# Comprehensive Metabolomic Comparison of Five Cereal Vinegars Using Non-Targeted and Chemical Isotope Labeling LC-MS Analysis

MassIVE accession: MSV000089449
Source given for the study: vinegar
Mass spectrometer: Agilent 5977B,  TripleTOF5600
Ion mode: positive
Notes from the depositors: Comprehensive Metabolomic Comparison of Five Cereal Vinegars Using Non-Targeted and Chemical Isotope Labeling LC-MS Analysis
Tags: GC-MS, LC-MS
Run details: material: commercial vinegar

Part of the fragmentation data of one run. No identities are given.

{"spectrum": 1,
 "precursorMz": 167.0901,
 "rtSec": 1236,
 "peakList": [[55.057,6],[56.974,7],[67.058,11],[71.953,21],[81.071,8],[84.961,100],[91.053,13],[121.072,6],[149.021,9],[149.136,9]]}

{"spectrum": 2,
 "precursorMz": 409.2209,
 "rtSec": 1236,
 "peakList": [[226.019,16],[283.113,54],[349.182,100]]}

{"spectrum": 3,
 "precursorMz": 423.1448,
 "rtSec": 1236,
 "peakList": [[185.011,42],[227.037,92],[267.074,100],[333.204,42],[341.200,28],[349.130,43],[349.147,29],[351.140,43],[405.236,31],[423.147,16]]}

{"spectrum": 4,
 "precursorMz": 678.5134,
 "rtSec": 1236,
 "peakList": [[109.106,16],[155.107,60],[171.100,30],[173.116,63],[195.137,71],[213.146,55],[277.214,47],[295.225,99],[313.236,29],[348.273,100]]}

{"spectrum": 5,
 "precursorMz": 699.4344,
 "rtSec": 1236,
 "peakList": [[211.063,5],[251.092,6],[333.176,15],[351.186,7],[369.193,100],[699.434,87]]}

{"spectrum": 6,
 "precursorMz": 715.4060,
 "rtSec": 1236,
 "peakList": [[227.032,22],[267.064,91],[268.065,9],[349.139,40],[367.155,33],[369.196,9],[385.167,87],[386.160,14],[597.314,10],[715.402,100]]}

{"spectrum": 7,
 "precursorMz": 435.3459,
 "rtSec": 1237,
 "peakList": [[86.100,16],[215.070,100],[217.075,25],[225.087,26],[290.128,87]]}

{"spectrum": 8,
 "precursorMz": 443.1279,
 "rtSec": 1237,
 "peakList": [[86.096,12],[123.115,14],[267.066,42],[375.206,100],[383.285,25],[397.192,51],[425.217,80]]}

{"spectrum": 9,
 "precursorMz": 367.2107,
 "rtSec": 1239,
 "peakList": [[91.055,2],[154.085,10],[207.051,9],[331.161,15],[367.213,100]]}

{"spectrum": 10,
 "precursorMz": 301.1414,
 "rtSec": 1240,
 "peakList": [[86.095,20],[127.010,5],[171.071,8],[301.146,100]]}

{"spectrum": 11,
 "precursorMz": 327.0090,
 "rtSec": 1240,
 "peakList": [[77.040,26],[79.056,11],[80.975,11],[98.986,100],[117.067,13],[152.061,58],[174.995,55],[215.031,40],[235.084,19],[251.043,39]]}

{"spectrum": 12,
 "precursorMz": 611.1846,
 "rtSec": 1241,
 "peakList": [[221.097,42],[222.088,26],[267.002,38],[268.003,38],[281.057,65],[282.044,26],[326.966,59],[355.068,100],[356.075,85],[401.980,94]]}

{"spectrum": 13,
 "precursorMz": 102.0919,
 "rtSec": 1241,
 "peakList": [[56.969,11],[58.067,100],[59.048,14],[60.991,20],[72.083,4],[72.935,12]]}

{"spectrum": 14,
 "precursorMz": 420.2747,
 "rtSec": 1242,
 "peakList": [[62.060,3],[95.090,6],[124.040,59],[137.061,5],[145.098,5],[147.063,5],[149.026,10],[237.015,3],[420.272,100]]}

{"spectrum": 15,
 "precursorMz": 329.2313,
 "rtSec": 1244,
 "peakList": [[72.084,43],[80.972,18],[86.098,21],[95.087,14],[98.985,100],[118.090,22],[135.112,15],[184.130,45],[196.977,14],[228.051,15]]}

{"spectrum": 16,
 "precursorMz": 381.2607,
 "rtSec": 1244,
 "peakList": [[188.068,1],[222.120,3],[363.191,16],[381.261,100]]}

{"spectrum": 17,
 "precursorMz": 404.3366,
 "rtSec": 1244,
 "peakList": [[69.071,42],[72.084,32],[95.088,12],[155.102,48],[305.243,67],[340.204,23],[341.274,71],[386.112,100]]}

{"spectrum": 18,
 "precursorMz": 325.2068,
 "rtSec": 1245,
 "peakList": [[55.057,16],[81.071,27],[138.091,9],[138.100,35],[152.110,64],[166.081,29],[182.097,100],[307.186,39],[325.209,27]]}

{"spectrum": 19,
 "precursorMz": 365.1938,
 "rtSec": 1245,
 "peakList": [[67.058,23],[119.085,15],[121.098,77],[264.923,91],[321.195,100]]}

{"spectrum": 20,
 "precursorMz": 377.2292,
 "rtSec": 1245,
 "peakList": [[153.052,19],[201.088,11],[233.064,12],[296.131,18],[303.186,32],[306.184,9],[321.193,32],[323.196,19],[339.211,100],[341.194,29]]}

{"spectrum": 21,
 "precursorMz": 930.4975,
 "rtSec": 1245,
 "peakList": [[217.083,7],[217.135,7],[218.137,7],[245.134,22],[555.325,11],[592.292,19],[593.301,100],[930.493,10],[930.507,14]]}

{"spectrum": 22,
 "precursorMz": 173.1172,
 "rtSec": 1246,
 "peakList": [[55.937,19],[56.948,17],[62.987,8],[67.059,11],[71.062,8],[72.941,17],[76.025,20],[88.016,24],[90.901,100],[103.028,16]]}

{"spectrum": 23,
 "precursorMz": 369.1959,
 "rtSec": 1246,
 "peakList": [[110.978,7],[165.052,5],[181.055,10],[211.063,64],[229.072,6],[240.071,10],[315.152,5],[333.173,45],[351.187,9],[369.197,100]]}

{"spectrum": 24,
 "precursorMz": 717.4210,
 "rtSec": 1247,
 "peakList": [[267.076,8],[287.087,9],[351.147,14],[351.166,21],[369.162,20],[371.225,5],[386.181,15],[387.142,6],[387.165,41],[387.186,100]]}

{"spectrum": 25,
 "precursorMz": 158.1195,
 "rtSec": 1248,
 "peakList": [[57.941,9],[60.986,55],[60.993,55],[72.985,100],[84.078,11],[88.982,72],[115.054,13],[141.050,28]]}

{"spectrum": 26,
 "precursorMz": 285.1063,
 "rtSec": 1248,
 "peakList": [[122.097,5],[140.040,15],[141.054,35],[142.118,10],[147.112,5],[167.056,16],[167.070,5],[168.067,100],[196.062,18],[239.102,39]]}

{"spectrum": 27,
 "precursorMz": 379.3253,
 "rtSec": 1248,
 "peakList": [[91.050,7],[107.066,27],[143.070,5],[152.081,30],[186.095,100],[220.142,79],[248.136,36],[311.133,27]]}

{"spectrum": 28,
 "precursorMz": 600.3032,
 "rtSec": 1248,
 "peakList": [[119.088,6],[582.173,25],[600.306,100]]}

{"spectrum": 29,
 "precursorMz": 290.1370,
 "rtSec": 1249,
 "peakList": [[55.056,4],[57.074,18],[81.074,11],[83.049,11],[119.091,20],[163.112,23],[171.094,8],[181.112,24],[209.117,100],[290.134,20]]}

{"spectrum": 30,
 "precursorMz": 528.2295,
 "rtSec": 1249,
 "peakList": [[86.094,64],[147.043,54],[192.114,20],[510.280,100]]}

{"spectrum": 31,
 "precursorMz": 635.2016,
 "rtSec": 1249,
 "peakList": [[263.135,2],[321.162,5],[635.211,100]]}

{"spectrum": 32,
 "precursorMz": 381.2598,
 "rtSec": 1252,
 "peakList": [[234.076,2],[318.143,7],[363.229,10],[381.257,100]]}

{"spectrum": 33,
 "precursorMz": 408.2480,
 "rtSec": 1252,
 "peakList": [[86.097,19],[98.060,21],[116.069,18],[152.107,100],[154.123,62],[192.085,23],[265.189,58],[266.076,20],[267.089,27],[390.190,25]]}

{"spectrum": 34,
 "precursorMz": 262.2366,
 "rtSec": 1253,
 "peakList": [[74.065,16],[84.956,26],[88.080,51],[103.057,19],[113.963,15],[122.087,66],[128.063,21],[189.142,13],[214.216,59],[262.234,100]]}

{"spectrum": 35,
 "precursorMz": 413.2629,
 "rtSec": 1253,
 "peakList": [[72.086,1],[297.124,6],[301.145,15],[349.174,9],[413.264,100]]}

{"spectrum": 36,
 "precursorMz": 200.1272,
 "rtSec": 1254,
 "peakList": [[55.936,22],[67.943,18],[71.929,38],[72.937,64],[89.938,28],[117.935,32],[122.954,25],[126.091,84],[185.113,41],[200.125,100]]}

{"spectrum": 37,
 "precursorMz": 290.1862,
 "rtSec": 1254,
 "peakList": [[69.068,7],[80.049,19],[122.095,41],[122.108,6],[188.069,11],[189.138,100],[217.137,62],[245.114,8]]}

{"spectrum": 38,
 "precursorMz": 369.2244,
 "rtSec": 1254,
 "peakList": [[98.976,6],[194.124,8],[196.082,2],[207.064,4],[211.062,19],[221.104,9],[333.177,5],[333.208,20],[351.195,28],[369.224,100]]}

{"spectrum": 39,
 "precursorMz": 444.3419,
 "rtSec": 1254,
 "peakList": [[70.067,18],[72.082,4],[112.085,11],[354.214,5],[409.244,8],[444.339,100]]}

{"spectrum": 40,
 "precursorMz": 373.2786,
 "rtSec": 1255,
 "peakList": [[73.050,16],[250.982,28],[251.972,19],[252.963,27],[267.015,15],[267.992,20],[268.993,100],[283.041,18],[357.061,25],[357.082,18]]}

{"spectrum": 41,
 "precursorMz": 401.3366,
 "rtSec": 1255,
 "peakList": [[72.085,14],[135.043,10],[244.134,7],[348.279,49],[348.306,16],[365.301,24],[365.323,34],[366.291,40],[384.315,37],[401.333,100]]}

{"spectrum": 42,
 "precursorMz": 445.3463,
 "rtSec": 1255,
 "peakList": [[70.064,35],[73.048,5],[81.038,21],[324.984,48],[341.008,33],[341.023,11],[409.179,36],[445.353,100]]}

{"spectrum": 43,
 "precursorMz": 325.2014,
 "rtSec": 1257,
 "peakList": [[105.075,22],[107.092,100],[108.015,22],[163.069,41],[169.076,77],[169.092,42],[182.089,43],[182.100,58],[243.173,50],[289.176,18]]}

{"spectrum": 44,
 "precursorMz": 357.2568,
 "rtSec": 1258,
 "peakList": [[67.056,8],[71.087,17],[73.050,26],[87.042,57],[115.037,44],[123.119,45],[181.066,14],[197.062,29],[268.998,100]]}

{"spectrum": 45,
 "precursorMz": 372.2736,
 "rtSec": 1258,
 "peakList": [[73.049,31],[74.049,16],[249.983,18],[250.969,17],[251.964,37],[266.998,53],[267.998,100],[282.047,22],[355.111,22],[356.071,46]]}

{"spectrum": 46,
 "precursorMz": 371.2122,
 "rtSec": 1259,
 "peakList": [[73.049,26],[129.054,5],[178.961,5],[248.989,19],[250.967,43],[265.021,10],[266.999,100],[281.049,20],[355.070,39],[371.211,17]]}

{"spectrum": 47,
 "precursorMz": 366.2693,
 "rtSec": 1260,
 "peakList": [[91.053,11],[366.268,100]]}

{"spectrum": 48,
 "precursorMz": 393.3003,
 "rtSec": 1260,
 "peakList": [[135.087,10],[149.028,12],[149.110,36],[151.034,8],[161.107,14],[163.128,17],[259.225,14],[277.202,18],[375.283,25],[375.303,100]]}

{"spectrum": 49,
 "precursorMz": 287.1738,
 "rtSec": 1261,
 "peakList": [[94.032,28],[103.053,15],[107.089,10],[120.080,71],[122.023,21],[197.097,7],[209.877,7],[241.095,100],[241.114,15],[242.167,30]]}

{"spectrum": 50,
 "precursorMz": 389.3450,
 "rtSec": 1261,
 "peakList": [[67.061,27],[207.035,14],[251.962,38],[267.000,20],[267.996,71],[281.051,32],[282.036,55],[356.049,14],[356.072,100],[372.108,21]]}

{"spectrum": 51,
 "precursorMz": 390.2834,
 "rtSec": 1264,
 "peakList": [[73.046,24],[242.100,14],[250.988,14],[252.961,25],[269.003,100],[319.233,21],[337.245,16],[355.241,38],[357.074,93],[372.256,28]]}

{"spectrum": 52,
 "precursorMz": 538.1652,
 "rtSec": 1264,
 "peakList": [[73.049,5],[147.062,16],[265.021,10],[281.050,57],[282.051,30],[283.047,100],[326.958,16],[328.971,43],[417.033,6],[538.172,21]]}

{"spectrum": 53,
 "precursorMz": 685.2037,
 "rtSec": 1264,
 "peakList": [[207.035,10],[324.971,9],[324.986,9],[341.018,16],[355.079,25],[356.082,16],[429.078,13],[430.094,97],[593.084,13],[685.212,100]]}

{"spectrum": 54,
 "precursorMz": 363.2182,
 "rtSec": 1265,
 "peakList": [[56.970,16],[97.066,21],[201.091,15],[203.103,62],[205.154,16],[221.107,48],[235.161,100],[258.098,17],[261.041,35],[345.220,20]]}

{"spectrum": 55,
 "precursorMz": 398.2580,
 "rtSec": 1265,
 "peakList": [[70.068,5],[151.075,3],[299.183,14],[351.063,16],[352.197,26],[398.255,100]]}

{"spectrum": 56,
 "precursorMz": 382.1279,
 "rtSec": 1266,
 "peakList": [[110.060,8],[156.084,11],[188.110,9],[216.095,12],[216.107,12],[244.099,100],[382.132,73]]}

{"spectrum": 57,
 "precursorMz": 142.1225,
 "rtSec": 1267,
 "peakList": [[55.937,60],[56.944,100],[68.936,6],[71.925,4],[71.931,3],[72.937,19],[83.934,5],[97.966,12]]}

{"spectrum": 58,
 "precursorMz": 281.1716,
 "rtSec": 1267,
 "peakList": [[84.961,15],[91.055,15],[149.033,13],[150.024,100],[151.027,49],[176.975,14],[217.167,23],[248.988,58],[265.032,26],[281.168,75]]}

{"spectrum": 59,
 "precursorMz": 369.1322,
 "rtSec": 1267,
 "peakList": [[213.058,15],[267.014,5],[269.027,63],[306.125,12],[313.017,100],[351.185,19]]}

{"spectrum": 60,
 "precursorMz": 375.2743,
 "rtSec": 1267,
 "peakList": [[69.069,59],[75.046,23],[79.053,24],[155.101,34],[269.009,100],[283.073,34],[301.096,47],[329.048,49],[337.192,37],[359.075,39]]}

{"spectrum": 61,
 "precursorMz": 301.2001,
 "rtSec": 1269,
 "peakList": [[67.054,17],[84.961,38],[91.064,59],[93.071,60],[95.084,61],[127.002,23],[127.012,47],[131.072,71],[145.105,100],[153.101,26]]}

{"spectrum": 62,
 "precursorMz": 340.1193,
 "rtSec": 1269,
 "peakList": [[115.056,16],[141.073,53],[154.062,13],[169.064,83],[181.075,100],[181.096,17],[197.055,13],[197.069,12],[209.068,31],[294.162,18]]}

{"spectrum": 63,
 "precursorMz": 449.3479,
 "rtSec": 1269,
 "peakList": [[81.074,14],[131.086,36],[133.100,18],[137.044,100],[137.095,27],[165.167,10],[171.105,10],[359.275,22],[359.293,96],[377.304,15]]}

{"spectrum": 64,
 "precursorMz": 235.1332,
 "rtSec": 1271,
 "peakList": [[56.964,16],[77.046,19],[84.961,39],[124.053,36],[137.058,25],[148.913,39],[166.922,41],[179.110,100],[180.889,43],[193.965,15]]}

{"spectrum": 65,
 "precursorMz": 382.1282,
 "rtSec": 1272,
 "peakList": [[79.057,3],[91.054,6],[110.060,3],[173.080,10],[186.097,8],[188.107,5],[198.092,12],[212.097,4],[216.096,12],[244.098,100]]}

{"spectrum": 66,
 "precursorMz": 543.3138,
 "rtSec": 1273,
 "peakList": [[152.084,12],[209.060,10],[299.149,12],[483.287,16],[543.319,100]]}

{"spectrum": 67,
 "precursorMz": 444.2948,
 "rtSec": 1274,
 "peakList": [[91.053,8],[186.092,5],[408.263,8],[444.289,17],[444.298,100]]}

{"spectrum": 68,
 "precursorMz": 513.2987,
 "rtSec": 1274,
 "peakList": [[215.059,4],[258.078,19],[513.299,100]]}

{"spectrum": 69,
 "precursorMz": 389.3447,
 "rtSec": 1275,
 "peakList": [[129.052,18],[223.934,18],[249.994,19],[251.976,31],[266.023,19],[267.005,68],[268.000,100],[282.051,27],[290.245,20],[356.070,97]]}

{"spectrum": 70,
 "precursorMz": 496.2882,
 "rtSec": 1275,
 "peakList": [[238.144,5],[316.224,100],[478.266,33],[478.290,36],[496.284,48]]}

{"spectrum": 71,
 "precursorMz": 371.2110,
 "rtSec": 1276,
 "peakList": [[73.048,36],[248.989,16],[250.968,66],[265.020,21],[266.998,100],[281.051,27],[335.189,43],[353.197,12],[355.069,48],[371.209,81]]}

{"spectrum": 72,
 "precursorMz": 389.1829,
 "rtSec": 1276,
 "peakList": [[149.055,48],[185.004,39],[207.029,44],[249.998,41],[251.963,42],[267.996,100],[353.154,41],[356.042,33],[356.056,33],[356.080,74]]}

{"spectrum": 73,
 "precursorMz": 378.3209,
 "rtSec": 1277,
 "peakList": [[79.060,17],[95.083,18],[133.103,11],[149.128,30],[195.143,74],[237.188,19],[279.228,91],[279.245,18],[297.240,48],[340.215,100]]}

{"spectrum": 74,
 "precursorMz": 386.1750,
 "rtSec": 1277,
 "peakList": [[55.939,19],[157.006,20],[198.032,37],[211.033,44],[224.046,70],[240.087,38],[267.065,100],[268.079,15],[286.090,97],[368.161,15]]}

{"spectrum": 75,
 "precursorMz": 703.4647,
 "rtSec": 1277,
 "peakList": [[335.178,4],[335.194,4],[335.206,3],[371.207,100]]}

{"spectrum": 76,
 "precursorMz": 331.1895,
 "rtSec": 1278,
 "peakList": [[69.072,48],[98.983,71],[107.092,45],[135.116,100],[217.097,42],[227.113,65],[269.002,47],[277.220,48],[285.176,97],[313.186,76]]}

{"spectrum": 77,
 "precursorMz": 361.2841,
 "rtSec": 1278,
 "peakList": [[81.073,4],[120.078,4],[135.085,2],[136.099,17],[137.108,4],[147.095,1],[202.105,4],[214.917,6],[343.268,20],[361.287,100]]}

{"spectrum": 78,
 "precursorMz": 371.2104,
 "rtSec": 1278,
 "peakList": [[73.049,27],[178.964,11],[248.986,20],[250.968,56],[265.023,9],[266.997,100],[281.050,22],[335.189,22],[355.073,31],[371.212,50]]}

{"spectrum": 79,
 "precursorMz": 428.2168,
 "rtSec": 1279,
 "peakList": [[86.100,22],[212.081,23],[251.067,17],[369.128,10],[387.182,100],[390.185,42],[410.276,11]]}

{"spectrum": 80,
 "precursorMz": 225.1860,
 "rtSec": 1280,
 "peakList": [[71.957,4],[81.071,8],[120.989,7],[135.007,5],[164.963,4],[192.995,100],[209.020,31],[209.031,47]]}

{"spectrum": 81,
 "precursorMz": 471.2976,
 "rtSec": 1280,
 "peakList": [[167.061,80],[278.119,43],[289.115,62],[294.095,49],[306.117,46],[312.124,33],[320.149,34],[324.136,100],[324.160,25],[425.193,87]]}

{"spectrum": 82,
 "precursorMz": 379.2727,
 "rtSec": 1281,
 "peakList": [[188.073,20],[236.079,23],[287.100,8],[379.270,100]]}

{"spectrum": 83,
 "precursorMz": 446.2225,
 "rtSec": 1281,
 "peakList": [[67.054,3],[72.080,6],[148.064,9],[258.108,16],[275.205,4],[296.234,4],[342.009,9],[342.027,31],[430.090,21],[446.216,100]]}

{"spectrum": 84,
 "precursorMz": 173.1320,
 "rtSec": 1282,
 "peakList": [[55.935,6],[55.941,9],[62.989,6],[65.043,8],[69.043,10],[70.055,6],[90.903,100],[90.975,14],[103.031,6],[128.061,11]]}

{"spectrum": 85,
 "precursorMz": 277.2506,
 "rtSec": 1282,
 "peakList": [[56.970,15],[67.058,49],[84.965,55],[93.068,57],[149.131,97],[159.055,75],[159.118,100],[181.022,80],[199.039,56],[235.171,61]]}

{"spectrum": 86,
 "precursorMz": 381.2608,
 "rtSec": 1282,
 "peakList": [[84.959,100]]}

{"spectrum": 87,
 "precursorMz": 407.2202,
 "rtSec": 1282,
 "peakList": [[81.075,6],[86.100,13],[133.083,8],[136.071,54],[150.091,86],[165.051,100],[178.080,71],[182.080,100],[301.141,37]]}

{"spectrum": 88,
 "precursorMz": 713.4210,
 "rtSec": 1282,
 "peakList": [[70.065,9],[86.101,12],[263.140,100],[310.222,9],[338.197,7],[338.223,6],[376.215,4],[451.275,23],[713.424,12]]}

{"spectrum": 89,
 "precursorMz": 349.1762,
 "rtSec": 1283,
 "peakList": [[91.047,26],[91.058,26],[105.067,28],[120.073,100],[275.181,15],[331.190,17]]}

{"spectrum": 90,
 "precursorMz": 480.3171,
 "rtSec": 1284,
 "peakList": [[86.092,15],[141.128,13],[165.125,7],[166.118,7],[277.213,18],[295.224,100],[313.237,14],[416.259,22],[462.247,17],[480.322,39]]}

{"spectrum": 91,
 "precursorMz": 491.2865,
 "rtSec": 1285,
 "peakList": [[152.068,71],[178.083,8],[185.165,34],[248.944,30],[265.157,31],[279.136,21],[392.224,87],[419.057,26],[419.141,100],[491.288,84]]}

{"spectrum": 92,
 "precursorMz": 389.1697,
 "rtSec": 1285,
 "peakList": [[73.049,30],[157.097,11],[186.084,12],[207.031,25],[249.983,22],[267.000,14],[267.998,100],[281.037,11],[356.056,33],[356.076,68]]}

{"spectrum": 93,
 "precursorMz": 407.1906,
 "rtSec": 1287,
 "peakList": [[147.075,6],[149.022,4],[207.070,6],[223.106,3],[248.151,7],[335.185,21],[353.184,6],[353.198,6],[371.211,100]]}

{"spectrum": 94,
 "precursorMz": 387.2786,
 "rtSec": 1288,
 "peakList": [[141.000,13],[237.057,9],[241.077,9],[285.086,10],[333.146,33],[349.132,11],[349.154,23],[351.159,100],[369.161,33],[369.182,22]]}

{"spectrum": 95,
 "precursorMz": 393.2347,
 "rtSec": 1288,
 "peakList": [[67.059,7],[86.098,16],[103.059,7],[105.068,4],[149.023,7],[150.029,8],[153.070,11],[234.147,100],[339.202,12],[393.237,26]]}

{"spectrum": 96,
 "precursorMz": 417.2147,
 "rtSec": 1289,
 "peakList": [[209.083,6],[223.103,5],[237.079,10],[317.181,3],[335.186,33],[353.197,13],[371.207,100]]}

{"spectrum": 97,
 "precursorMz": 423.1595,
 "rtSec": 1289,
 "peakList": [[257.052,10],[280.234,11],[321.156,14],[331.148,10],[349.149,43],[351.154,35],[351.169,28],[369.162,32],[369.183,11],[387.185,100]]}

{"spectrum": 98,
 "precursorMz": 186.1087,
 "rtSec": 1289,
 "peakList": [[55.056,26],[56.943,17],[56.967,100],[71.953,49],[72.939,57],[77.040,41],[81.074,44],[84.961,53],[97.965,23],[132.991,20]]}

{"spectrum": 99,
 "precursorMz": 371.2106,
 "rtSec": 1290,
 "peakList": [[73.049,28],[248.988,15],[250.966,40],[265.020,16],[266.999,100],[281.051,21],[335.189,33],[353.197,18],[355.067,27],[371.209,83]]}

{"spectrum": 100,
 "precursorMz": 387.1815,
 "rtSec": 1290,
 "peakList": [[146.992,13],[225.053,13],[226.045,14],[253.049,29],[267.074,18],[333.155,31],[349.137,26],[351.163,100],[369.175,35],[387.185,91]]}
